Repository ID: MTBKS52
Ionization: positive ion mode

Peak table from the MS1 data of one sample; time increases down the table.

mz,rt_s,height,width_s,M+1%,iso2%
589.534,1066,5.2e1,4,-,-
665.668,1066,4.2e1,5,-,-
535.497,1066,3.4e1,3,-,-
699.621,1066,3.1e1,7,-,-
712.666,1066,2.9e1,3,-,-
468.456,1066,2.5e1,6,-,-
631.584,1067,5.3e1,6,-,-
586.534,1067,5.3e1,5,-,-
573.507,1067,3.8e1,8,-,-
482.448,1067,3.3e1,4,-,-
641.564,1067,3.2e1,6,-,-
657.606,1067,2.8e1,5,-,-
721.748,1067,2.2e1,4,-,-
611.500,1067,1.9e1,4,-,-
612.522,1067,3.2e1,5,-,-
571.481,1067,3.1e1,3,-,-
563.522,1068,6.2e1,6,-,-
763.542,1068,1.7e1,4,-,-
103.506,1069,4.6e1,2,-,-
314.887,1069,4.0e1,3,-,-
260.879,1070,6.0e1,4,-,-
178.993,1070,4.8e1,3,-,-
289.855,1070,3.6e1,3,-,-
165.985,1070,5.7e1,3,-,-
158.001,1070,3.4e1,3,-,-
259.876,1071,6.0e1,3,-,-
354.821,1071,2.3e1,3,-,-
117.953,1071,1.9e1,3,-,-
195.991,1071,1.6e1,6,-,-
213.888,1072,5.6e1,7,-,-
178.990,1072,2.3e1,6,-,-
187.957,1072,1.8e1,4,-,-
159.964,1072,5.3e1,4,-,-
358.814,1072,5.0e1,6,-,-
163.990,1072,2.7e1,9,-,-
274.857,1073,6.1e1,4,-,-
174.953,1073,5.7e1,3,-,-
379.786,1073,1.8e1,4,-,-
129.957,1074,2.9e1,6,-,-
463.723,1074,1.9e1,3,-,-
